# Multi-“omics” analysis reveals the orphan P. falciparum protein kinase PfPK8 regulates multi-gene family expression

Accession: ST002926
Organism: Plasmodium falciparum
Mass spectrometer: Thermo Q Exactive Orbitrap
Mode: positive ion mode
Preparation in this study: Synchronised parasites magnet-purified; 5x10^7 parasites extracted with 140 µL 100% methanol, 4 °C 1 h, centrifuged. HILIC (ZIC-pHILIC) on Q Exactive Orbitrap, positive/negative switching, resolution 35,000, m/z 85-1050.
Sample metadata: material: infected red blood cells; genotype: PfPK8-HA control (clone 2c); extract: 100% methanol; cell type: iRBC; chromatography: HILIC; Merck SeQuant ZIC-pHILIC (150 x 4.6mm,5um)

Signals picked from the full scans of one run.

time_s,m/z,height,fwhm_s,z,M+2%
1004,132.965,1.3e5,5,-,-
1004,424.192,1.2e5,10,-,-
1004,306.093,1.2e5,19,-,-
1004,526.874,1.2e5,12,-,-
1004,450.081,1.2e5,12,-,-
1005,276.155,1.0e6,22,1,8
1005,213.160,1.5e5,97,-,-
1006,277.032,1.4e5,12,-,-
1007,362.063,2.1e5,11,-,-
1008,340.081,1.1e6,13,1,4
1008,340.314,2.2e5,15,-,-
1008,465.051,1.7e5,12,-,-
1008,290.098,1.5e5,18,-,-
1008,320.109,1.2e5,18,-,-
1009,449.077,6.3e5,13,-,-
1009,600.225,2.4e5,12,1,-
1009,746.098,1.9e5,14,1,-
1009,120.966,1.6e5,4,-,-
1013,285.069,3.3e5,14,-,-
1013,290.145,1.8e5,10,-,-
1013,232.140,1.2e5,18,-,-
1014,277.103,1.1e6,12,1,-
1014,205.068,2.5e5,27,-,-
1014,351.250,1.3e5,20,-,-
1014,177.623,1.1e5,12,-,-
1014,346.124,1.1e5,11,-,-
1015,474.183,1.7e5,9,-,-
1015,453.276,1.5e5,25,-,-
1015,259.093,1.2e5,12,-,-
1016,115.075,1.3e5,125,-,-
1017,528.187,7.7e5,13,1,9
1017,283.019,4.1e5,12,-,-
1018,244.079,1.5e5,12,-,-
1019,219.026,5.5e5,12,-,-
1019,244.154,2.3e5,375,-,-
1019,90.055,1.4e5,102,-,-
1019,298.096,1.3e5,14,-,-
1019,143.070,1.1e5,10,-,-
1020,166.050,4.6e5,369,-,-
1020,100.112,3.0e5,12,-,-
1020,264.091,1.9e5,22,-,-
1020,278.063,1.7e5,12,-,-
1020,352.701,1.7e5,14,-,-
1020,226.144,1.4e5,11,-,-
1020,181.071,1.3e5,6,-,-
1020,231.097,1.2e5,16,-,-
1020,279.048,1.2e5,9,-,-
1021,287.027,1.5e5,13,-,-
1021,509.103,1.1e5,7,-,-
1023,271.054,5.6e5,12,1,-
1024,245.077,2.0e5,14,-,-
1025,395.123,2.2e5,12,-,-
1026,340.204,2.5e5,18,-,-
1026,340.191,1.3e5,29,-,-
1027,749.078,1.1e5,11,-,-
1028,247.140,2.1e5,11,-,-
1028,361.183,1.2e5,9,-,-
1029,733.107,4.6e5,13,-,-
1029,651.113,1.8e5,13,1,-
1029,318.068,1.3e5,10,-,-
1029,97.065,1.1e5,9,-,-
1030,635.140,9.5e5,12,1,17
1030,831.076,2.0e5,12,-,-
1030,735.103,1.2e5,9,-,-
1030,120.966,1.1e5,11,-,-
1031,616.172,3.4e5,16,-,-
1031,168.990,2.3e5,12,-,-
1032,340.327,1.4e5,20,-,-
1033,734.110,1.6e5,12,-,-
1034,340.304,4.8e5,18,2,-
1034,340.225,3.3e5,24,-,-
1034,453.411,1.6e5,8,-,-
1035,556.138,1.5e5,12,-,-
1040,217.068,1.6e5,16,-,-
1041,120.966,2.1e5,5,-,-
1042,115.123,1.1e5,47,-,-
1044,337.172,2.9e5,12,1,-
1044,340.315,2.4e5,18,-,-
1047,340.224,2.4e5,7,-,-
1048,340.204,2.6e5,8,-,-
1048,142.938,2.2e5,57,-,-
1051,257.932,1.2e5,16,-,-
1052,212.112,8.7e5,23,1,-
1052,133.028,4.7e5,12,-,-
1052,310.009,3.9e5,10,-,-
1052,248.021,3.5e5,9,-,-
1052,252.977,2.8e5,13,-,-
1052,167.034,1.9e5,77,-,-
1052,116.011,1.7e5,4,-,-
1052,230.995,1.4e5,8,-,-
1052,235.950,1.3e5,10,-,-
1053,137.983,3.3e5,14,-,-
1053,176.961,2.4e5,21,-,-
1053,200.113,1.2e5,33,-,-
1053,307.212,1.1e5,16,-,-
1056,202.997,1.1e5,36,-,-
1057,151.096,2.9e5,370,-,-
1057,279.686,2.8e5,10,2,-
1057,340.224,2.8e5,7,-,-
1057,150.027,1.1e5,149,-,-
